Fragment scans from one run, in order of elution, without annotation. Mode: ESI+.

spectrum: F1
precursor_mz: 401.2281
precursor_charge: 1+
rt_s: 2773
peak_mz: [202.1080,245.1861,246.1895,259.2016,260.2052,274.1848,338.2157,352.1949,369.2386,370.2056,370.2419,374.0294,384.0710,384.2211,384.2580,384.7656]
RelativeIntensity: [2.07,4.68,8.04,4.85,11.96,2.29,17.31,4.22,4.93,11.10,100.00,4.38,4.89,53.61,3.74,3.12]

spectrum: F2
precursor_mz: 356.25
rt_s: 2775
peak_mz: [114.0914,210.1491,227.1757,282.1939,284.2096,290.7072,291.1991,292.7228,337.2121,338.2158,338.7361,347.2494,347.7411]
RelativeIntensity: [2.58,2.47,2.83,24.89,14.28,20.59,8.95,3.81,5.44,29.44,3.68,9.75,100.00]

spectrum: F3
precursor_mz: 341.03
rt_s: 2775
peak_mz: [210.1491,211.1525,227.1756,228.1595,267.7229,276.7279,277.2296,331.2543,331.7559]
RelativeIntensity: [30.98,3.37,18.90,6.41,3.10,100.00,27.88,62.40,21.66]

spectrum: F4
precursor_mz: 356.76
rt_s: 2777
peak_mz: [114.0914,210.1490,227.1755,228.1594,242.1389,282.1938,282.6956,284.2095,284.7111,290.7071,291.1986,292.7226,337.2121,338.2157,338.7357,347.2493,347.7409,348.2427]
RelativeIntensity: [2.68,2.60,3.94,2.31,2.49,24.89,4.91,13.79,2.57,21.94,8.97,3.68,2.36,43.68,3.41,9.40,100.00,19.46]

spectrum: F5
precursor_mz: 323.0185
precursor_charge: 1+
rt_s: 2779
peak_mz: [251.0350,295.0250,304.0253,305.0288,323.0199]
RelativeIntensity: [8.72,10.77,51.07,7.59,100.00]

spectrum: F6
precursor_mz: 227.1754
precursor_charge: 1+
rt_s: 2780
peak_mz: [100.1121,117.1387,209.1649,210.1489,213.1780,218.1701]
RelativeIntensity: [11.61,2.93,100.00,2.15,14.40,3.77]

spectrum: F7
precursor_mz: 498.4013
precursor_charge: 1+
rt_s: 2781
peak_mz: [144.9256,265.7143,337.2084,354.2402,355.2267,358.0823,371.3034,383.2391,387.2429,391.7480,453.3454,470.0439,470.3662,480.3070,480.3557,480.7297,481.1061,481.3404]
RelativeIntensity: [6.29,5.93,21.55,16.55,6.81,5.91,8.37,13.71,13.60,6.65,100.00,9.32,9.98,12.09,15.72,14.61,12.03,62.21]

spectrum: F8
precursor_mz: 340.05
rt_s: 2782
peak_mz: [210.1500,227.1767,228.1606,267.7238,276.7291,322.0364,322.2504,331.2557]
RelativeIntensity: [24.93,17.13,4.56,3.92,100.00,4.86,2.06,65.28]

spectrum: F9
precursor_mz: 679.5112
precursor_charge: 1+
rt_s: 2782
peak_mz: [209.1666,210.1505,326.2828,336.2308,337.2150,435.3366,436.3205,452.3633,453.3466,562.4003,563.4047,569.4794,643.4963,644.4998,661.5068,662.5103,663.5139,679.5162]
RelativeIntensity: [1.49,0.90,2.45,3.71,1.17,8.72,3.26,5.88,2.30,3.67,1.00,1.56,3.36,1.18,35.16,12.92,1.69,100.00]

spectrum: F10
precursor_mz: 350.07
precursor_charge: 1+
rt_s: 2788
peak_mz: [303.0401,304.0240,321.0507,322.0345,331.0711,350.0658]
RelativeIntensity: [3.03,13.48,9.69,97.31,2.77,100.00]

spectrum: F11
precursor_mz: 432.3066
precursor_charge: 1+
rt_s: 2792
peak_mz: [208.9533,210.9505,318.9222,320.9193,321.9228,322.9161,323.9194,336.2281,387.0901,388.0922,413.0770,415.0821,415.2061,415.3076,416.0394]
RelativeIntensity: [11.30,17.40,12.95,100.00,4.21,76.22,2.39,7.56,2.82,6.26,2.45,49.78,2.67,2.39,2.41]

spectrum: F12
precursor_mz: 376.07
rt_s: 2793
peak_mz: [323.0184,341.0291,359.0397,366.2111]
RelativeIntensity: [16.86,100.00,62.11,3.59]

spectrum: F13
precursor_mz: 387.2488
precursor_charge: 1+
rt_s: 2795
peak_mz: [210.1500,227.1766,228.1606,242.1763,337.2138,355.2246,369.2400,387.2507]
RelativeIntensity: [3.31,4.22,3.86,3.33,42.87,31.52,100.00,8.81]

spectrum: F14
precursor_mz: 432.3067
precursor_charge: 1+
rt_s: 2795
peak_mz: [153.1674,154.1571,172.0382,175.1889,207.8174,208.9540,210.9506,216.2766,294.7906,320.9204,322.9174,329.6805,333.8485,337.2121,387.0922,398.8440,414.0816,415.0813]
RelativeIntensity: [2.42,2.36,2.18,2.44,3.09,3.36,5.48,2.51,2.57,25.34,17.36,2.32,3.50,3.99,15.08,2.73,100.00,4.71]

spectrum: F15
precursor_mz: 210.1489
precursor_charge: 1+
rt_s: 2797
peak_mz: [82.0651,100.0757,100.1121,111.0441,112.0757,126.0914,128.0707,140.0707,142.0863,147.1169,149.1326,164.1434,166.1591,175.1118,182.1540,192.1384,193.1225,210.1490]
RelativeIntensity: [2.26,8.33,11.98,27.10,8.66,8.49,64.84,26.56,2.28,7.31,2.77,8.07,4.49,4.82,100.00,37.21,2.87,62.26]

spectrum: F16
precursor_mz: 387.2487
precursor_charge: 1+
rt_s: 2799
peak_mz: [210.1503,227.1769,228.1608,242.1766,259.2032,337.2142,338.2178,355.2251,356.2285,369.2404,370.2439]
RelativeIntensity: [5.27,5.06,4.87,4.54,2.22,49.66,3.69,33.45,5.87,100.00,19.63]

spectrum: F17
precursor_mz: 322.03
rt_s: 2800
peak_mz: [251.0351,295.0251,304.0254]
RelativeIntensity: [3.47,4.60,100.00]

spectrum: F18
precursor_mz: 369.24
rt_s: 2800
peak_mz: [210.1491,227.1757,228.1597,242.1753,337.2124,350.0663,351.0694,369.2386]
RelativeIntensity: [16.70,4.79,6.26,7.75,100.00,18.14,50.39,9.33]

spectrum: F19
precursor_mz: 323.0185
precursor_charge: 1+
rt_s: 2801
peak_mz: [223.0389,251.0339,295.0237,305.0276,323.0186]
RelativeIntensity: [1.93,18.65,23.21,6.71,100.00]

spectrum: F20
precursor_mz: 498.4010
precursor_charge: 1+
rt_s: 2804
peak_mz: [255.1705,272.1966,337.2123,354.2391,355.2231,372.2490,382.2340,391.7428,454.2915,471.3525,480.7273,481.1050,481.3028,481.3384,481.7355,482.2861,482.3177,482.3446]
RelativeIntensity: [9.84,4.28,28.81,17.92,18.86,5.09,18.87,4.39,6.66,6.04,12.52,10.69,32.40,100.00,6.02,9.50,12.61,18.36]

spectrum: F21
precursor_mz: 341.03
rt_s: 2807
peak_mz: [210.1491,211.1524,227.1756,228.1596,267.7227,276.7279,277.2295,322.2492,331.2543,331.7559]
RelativeIntensity: [34.16,3.59,22.20,6.79,4.31,100.00,30.74,2.51,62.50,25.66]

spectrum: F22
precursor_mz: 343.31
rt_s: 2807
peak_mz: [209.1650,210.1489,214.1438,227.1756,270.2121,270.7137,282.1938,324.2647,324.7386,325.0904,325.2123,325.2403,325.2963,326.2805,330.2755,333.7438,334.2453,343.3067]
RelativeIntensity: [50.73,4.08,3.59,29.10,15.17,5.74,2.28,3.28,6.65,4.92,3.74,3.29,8.58,7.53,2.69,84.23,46.53,100.00]

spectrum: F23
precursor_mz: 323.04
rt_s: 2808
peak_mz: [175.0025,223.0390,251.0342,295.0240,304.0244,305.0279]
RelativeIntensity: [2.44,2.65,24.48,33.65,100.00,15.68]

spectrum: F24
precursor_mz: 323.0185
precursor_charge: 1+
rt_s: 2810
peak_mz: [175.0032,251.0350,295.0251,304.0255,305.0289,323.0200]
RelativeIntensity: [0.94,10.01,12.79,39.53,5.74,100.00]

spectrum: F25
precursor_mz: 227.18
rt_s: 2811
peak_mz: [100.1121,117.1387,209.1648,213.1779,218.1701]
RelativeIntensity: [10.98,2.77,100.00,11.97,3.57]

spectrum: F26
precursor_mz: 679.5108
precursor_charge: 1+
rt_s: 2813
peak_mz: [209.1663,210.1503,326.2824,336.2303,337.2147,435.3360,436.3198,452.3627,453.3459,562.3997,563.4039,569.4786,643.4952,644.4991,661.5059,662.5094,663.5134,679.5153]
RelativeIntensity: [1.66,0.82,2.55,3.93,1.08,9.07,3.43,5.74,2.26,3.65,0.95,1.69,3.39,1.07,37.77,13.56,1.75,100.00]

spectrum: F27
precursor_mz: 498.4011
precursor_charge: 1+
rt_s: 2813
peak_mz: [143.1649,182.1645,244.2032,255.1724,296.2818,304.8893,304.9981,337.2115,354.2395,371.3041,383.2396,453.3452,470.0413,470.3728,480.0799,480.3567,480.7297,481.3405]
RelativeIntensity: [4.72,5.14,6.37,6.79,5.58,4.68,5.29,11.04,11.33,11.64,6.38,100.00,9.56,7.79,6.53,25.66,15.97,77.73]

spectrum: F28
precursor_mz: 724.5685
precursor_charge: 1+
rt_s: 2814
peak_mz: [336.2259,337.2133,354.2384,453.3454,467.3200,468.3057,499.3340,580.4081,581.3885,597.4347,598.4145,608.4052,680.4600,681.4913,689.4608,707.4703,708.0385,708.4584]
RelativeIntensity: [4.03,9.82,9.55,4.05,4.46,3.93,3.76,19.10,8.07,5.11,3.97,8.98,5.83,13.56,17.76,100.00,3.83,8.34]

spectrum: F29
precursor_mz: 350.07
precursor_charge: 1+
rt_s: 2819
peak_mz: [282.1938,303.0401,304.0241,321.0508,322.0346,331.0712,340.7332,341.2347,350.0659]
RelativeIntensity: [2.17,2.61,13.06,8.83,100.00,2.34,5.04,2.37,97.80]

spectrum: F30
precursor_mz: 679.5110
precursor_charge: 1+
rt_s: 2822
peak_mz: [209.1658,210.1497,226.1923,326.2816,336.2296,337.2140,337.2322,435.3349,436.3384,452.3615,453.3447,471.3562,562.3978,569.4774,643.4940,661.5046,662.5081,679.5135]
RelativeIntensity: [2.87,1.00,1.06,1.98,4.94,1.05,0.94,15.94,4.15,4.26,2.30,1.20,1.79,1.01,1.46,6.24,2.97,100.00]

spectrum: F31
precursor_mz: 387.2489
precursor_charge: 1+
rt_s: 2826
peak_mz: [210.1501,227.1768,228.1607,242.1765,337.2140,355.2249,369.2402,387.2510]
RelativeIntensity: [3.63,4.24,4.05,3.70,44.80,32.96,100.00,10.68]

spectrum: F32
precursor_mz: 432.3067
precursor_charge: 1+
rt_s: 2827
peak_mz: [208.9529,210.9505,318.9223,320.9193,321.9230,322.9162,333.8470,387.0908,396.0504,414.0802,415.0645,424.2349]
RelativeIntensity: [2.30,3.78,2.59,13.27,2.76,8.40,2.44,12.48,2.62,100.00,3.00,3.24]

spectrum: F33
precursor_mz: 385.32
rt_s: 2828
peak_mz: [226.1440,240.1599,334.7273,350.0660,353.2072,357.0588,366.7152,367.0643,367.0923,367.2223,368.0766,368.2546]
RelativeIntensity: [2.51,2.69,3.85,2.75,13.23,2.10,6.27,2.62,9.02,6.81,100.00,2.17]

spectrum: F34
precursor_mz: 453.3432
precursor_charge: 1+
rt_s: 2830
peak_mz: [209.1663,210.1503,226.1929,336.2303,343.3090,417.3255,435.3361,436.3394,453.3464]
RelativeIntensity: [19.23,5.66,9.17,17.26,2.65,3.81,100.00,26.98,76.46]

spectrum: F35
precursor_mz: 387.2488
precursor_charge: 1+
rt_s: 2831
peak_mz: [210.1490,227.1756,228.1595,242.1752,259.2018,337.2122,338.2158,355.2230,356.2263,369.2383,370.2418]
RelativeIntensity: [3.44,4.20,4.03,3.72,2.08,44.68,5.06,33.52,5.80,100.00,19.52]

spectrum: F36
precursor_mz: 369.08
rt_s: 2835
peak_mz: [322.0346,350.0660,351.0694,359.2146,359.7158]
RelativeIntensity: [2.09,100.00,25.34,10.02,3.63]

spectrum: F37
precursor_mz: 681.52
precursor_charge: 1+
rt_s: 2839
peak_mz: [209.1654,210.1687,326.2811,327.2846,336.2290,337.2324,435.3342,436.3374,437.3406,452.3607,453.3648,454.3476,472.3585,563.4008,644.4957,662.5064,663.5096,681.5191]
RelativeIntensity: [4.67,2.42,2.76,2.34,6.03,5.44,16.74,29.64,4.94,2.66,4.44,3.92,2.52,2.92,3.14,25.89,10.67,100.00]

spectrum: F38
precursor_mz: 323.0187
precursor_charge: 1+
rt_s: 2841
peak_mz: [175.0034,223.0402,251.0353,295.0253,304.0257,305.0291,323.0203]
RelativeIntensity: [0.66,1.01,10.48,13.02,30.47,4.67,100.00]

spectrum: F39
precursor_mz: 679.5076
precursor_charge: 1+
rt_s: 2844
peak_mz: [209.1654,326.2810,336.2289,337.2131,435.3342,436.3181,452.3608,453.3440,561.4138,562.3972,563.4015,569.4763,643.4926,644.4962,661.5032,662.5067,663.5105,679.5124]
RelativeIntensity: [1.61,2.54,3.97,1.25,8.44,3.24,6.00,2.12,0.84,3.68,1.09,1.47,3.27,1.19,30.25,12.44,1.87,100.00]

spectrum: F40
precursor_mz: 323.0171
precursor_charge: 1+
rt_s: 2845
peak_mz: [175.0023,223.0390,251.0339,295.0237,304.0241,305.0275,323.0186]
RelativeIntensity: [0.68,1.03,10.57,14.14,30.83,4.80,100.00]

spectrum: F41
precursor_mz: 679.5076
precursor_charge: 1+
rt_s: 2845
peak_mz: [209.1655,326.2812,336.2292,337.2134,435.3345,436.3185,452.3611,453.3443,453.3655,562.3973,563.4014,569.4767,643.4931,644.4966,661.5036,662.5071,663.5110,679.5128]
RelativeIntensity: [1.83,3.13,4.81,1.45,10.11,4.01,7.45,2.24,1.91,3.91,1.63,1.51,3.28,1.74,21.81,9.98,1.49,100.00]

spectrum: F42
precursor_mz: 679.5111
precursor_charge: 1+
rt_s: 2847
peak_mz: [209.1666,309.2559,326.2828,336.2308,337.2150,435.3367,436.3205,452.3633,453.3465,562.4003,563.4042,569.4793,643.4962,644.4998,661.5068,662.5104,663.5140,679.5162]
RelativeIntensity: [1.50,0.90,2.53,4.18,1.26,8.65,3.48,6.26,2.15,3.74,1.17,1.67,3.39,1.24,32.42,13.28,2.07,100.00]

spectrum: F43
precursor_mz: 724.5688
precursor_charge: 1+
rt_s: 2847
peak_mz: [337.2130,354.2409,355.2258,382.2379,498.3698,580.4120,594.3976,594.4225,608.4049,611.4901,662.4504,663.4849,671.4547,680.4604,681.4956,689.4630,707.4733,708.4546]
RelativeIntensity: [8.75,3.71,3.01,3.05,4.31,5.00,4.42,5.35,15.39,5.45,3.16,5.42,4.78,7.37,17.49,21.88,100.00,3.27]

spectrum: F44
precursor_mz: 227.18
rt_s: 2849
peak_mz: [100.1121,110.0600,117.1387,172.1570,205.1806,209.1649,210.1490,213.1780,218.1701]
RelativeIntensity: [17.26,2.14,4.18,2.00,2.58,100.00,4.26,41.94,10.89]

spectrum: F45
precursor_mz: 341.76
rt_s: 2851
peak_mz: [209.1662,210.1499,211.1532,212.1560,227.1765,228.1605,228.1799,229.1639,268.2254,268.7272,276.7290,277.2308,277.7322,278.2336,331.7574,332.2589,332.7600,337.2143]
RelativeIntensity: [3.67,32.81,21.53,3.20,16.60,6.26,11.55,4.18,3.56,3.12,21.84,100.00,79.88,6.29,37.23,47.73,4.15,2.20]

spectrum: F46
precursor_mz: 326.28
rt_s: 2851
peak_mz: [100.1120,128.0706,182.1539,192.1383,199.2168,209.1648,210.1488,227.1754,308.2696,309.2536,317.2565,326.2800]
RelativeIntensity: [4.29,1.28,6.63,1.58,1.28,61.82,60.55,32.62,34.33,2.27,2.04,100.00]

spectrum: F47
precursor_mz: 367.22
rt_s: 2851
peak_mz: [209.1648,236.1245,245.1296,254.1348,303.6690,317.6843,330.6926,349.2084,349.7101,357.2008,357.2192,357.7094,358.2134,358.7151]
RelativeIntensity: [8.37,3.81,11.05,3.25,2.59,3.07,3.06,13.55,5.18,2.72,4.54,20.56,100.00,34.67]

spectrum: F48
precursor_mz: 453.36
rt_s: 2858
peak_mz: [209.1644,210.1485,226.1909,227.1749,228.1589,336.2273,343.3060,417.3215,434.3482,435.3321]
RelativeIntensity: [25.78,5.33,13.05,3.68,2.74,24.26,4.71,3.01,9.69,100.00]

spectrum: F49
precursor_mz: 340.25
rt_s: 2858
peak_mz: [182.1537,209.1647,210.1486,211.1519,227.1751,228.1590,267.7222,276.7273,277.2289,322.2484,322.7499,326.2796,331.2535,331.7551]
RelativeIntensity: [2.01,2.59,34.81,3.66,26.86,7.00,4.90,100.00,32.10,5.04,2.06,2.17,64.84,26.34]

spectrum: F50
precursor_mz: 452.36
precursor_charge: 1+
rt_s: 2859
peak_mz: [209.1643,210.1483,226.1907,227.1748,228.1587,336.2270,343.3056,434.3477,435.3317,452.3582]
RelativeIntensity: [38.33,5.15,19.12,8.42,4.62,31.42,6.71,30.10,6.85,100.00]

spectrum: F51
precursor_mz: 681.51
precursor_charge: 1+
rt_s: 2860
peak_mz: [209.1647,210.1678,226.1910,326.2798,327.2834,336.2277,337.2309,435.3326,436.3359,452.3589,453.3629,454.3461,553.4507,563.3988,644.4932,662.5039,663.5072,681.5168]
RelativeIntensity: [2.84,1.40,1.43,2.07,1.93,3.59,3.55,7.32,14.11,1.75,2.99,2.07,2.00,1.71,2.07,14.81,4.70,100.00]

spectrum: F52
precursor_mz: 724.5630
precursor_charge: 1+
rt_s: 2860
peak_mz: [337.2113,344.2523,354.2404,377.7489,381.1990,498.3643,526.2679,534.3807,580.4064,594.3919,608.4010,611.4792,633.0205,680.4529,681.4885,689.4582,699.5872,707.4681]
RelativeIntensity: [4.88,5.34,3.82,3.41,3.43,8.54,3.37,3.92,8.84,4.43,15.81,6.50,3.43,6.14,24.87,23.47,3.65,100.00]

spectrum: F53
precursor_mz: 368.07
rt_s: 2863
peak_mz: [209.1644,245.1292,322.0336,349.2077,350.0651,358.2127,358.7143,359.2136]
RelativeIntensity: [3.15,3.19,2.52,3.42,100.00,36.08,14.64,10.76]

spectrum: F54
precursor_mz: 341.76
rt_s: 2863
peak_mz: [209.1638,210.1483,211.1516,212.1544,227.1749,228.1585,228.1782,229.1621,268.7244,276.7269,277.2285,277.7301,278.2314,331.7548,332.2562,332.7571]
RelativeIntensity: [3.32,32.08,18.76,3.18,14.53,6.16,12.17,3.92,3.29,16.83,69.63,100.00,14.83,19.91,62.26,12.34]

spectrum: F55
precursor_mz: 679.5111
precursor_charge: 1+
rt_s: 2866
peak_mz: [209.1667,326.2830,336.2310,337.2153,435.3369,436.3207,452.3635,453.3469,453.3674,562.4003,563.4045,569.4797,643.4966,644.5004,661.5072,662.5106,663.5142,679.5165]
RelativeIntensity: [1.80,3.30,4.78,1.27,10.41,3.86,7.46,2.50,1.84,4.08,1.63,1.65,3.53,1.66,28.00,12.15,2.06,100.00]

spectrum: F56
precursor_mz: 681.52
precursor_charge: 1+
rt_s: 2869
peak_mz: [209.1665,210.1697,326.2827,327.2862,336.2306,337.2340,435.3363,436.3397,437.3427,452.3628,453.3667,454.3500,553.4554,563.4038,644.4988,662.5096,663.5127,681.5225]
RelativeIntensity: [3.31,1.93,2.26,2.33,4.29,3.97,9.06,17.20,2.28,1.70,3.23,2.84,2.33,2.20,2.07,19.49,8.98,100.00]

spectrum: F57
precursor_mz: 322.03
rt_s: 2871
peak_mz: [304.0237,322.0344]
RelativeIntensity: [100.00,17.90]

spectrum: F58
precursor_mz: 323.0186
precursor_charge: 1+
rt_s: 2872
peak_mz: [175.0027,223.0390,251.0339,267.0290,279.0290,295.0237,305.0276,323.0186]
RelativeIntensity: [0.70,2.47,22.46,0.68,1.36,27.61,8.75,100.00]

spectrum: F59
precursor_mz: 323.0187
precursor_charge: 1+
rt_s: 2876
peak_mz: [175.0023,223.0389,251.0340,295.0238,304.0242,305.0277,323.0186]
RelativeIntensity: [0.60,1.02,10.41,13.20,29.05,4.29,100.00]

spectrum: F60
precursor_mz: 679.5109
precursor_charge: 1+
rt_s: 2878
peak_mz: [209.1665,326.2827,336.2306,337.2148,435.3364,436.3203,452.3631,453.3464,561.4164,562.4002,563.4039,569.4793,643.4960,644.4999,661.5065,662.5100,663.5134,679.5159]
RelativeIntensity: [1.56,2.62,4.00,1.13,9.12,3.34,6.12,2.32,0.87,4.02,0.97,1.74,3.46,1.21,39.60,14.66,2.08,100.00]

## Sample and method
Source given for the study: environmental samples
Acquired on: LTQ Orbitrap Velos Pro
Preparation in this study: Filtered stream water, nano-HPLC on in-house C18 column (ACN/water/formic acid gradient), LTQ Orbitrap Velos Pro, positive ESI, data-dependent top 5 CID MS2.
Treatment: DBNPA biocide
Material: stream water
Setting: East Elk stream
Health: hydraulic fracturing unimpacted
Microcosm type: abiotic
Time: day 14
Study: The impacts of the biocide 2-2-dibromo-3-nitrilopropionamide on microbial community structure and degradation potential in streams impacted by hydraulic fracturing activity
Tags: DBNPA, small molecule, bromine, stream water, fracking, metabolite
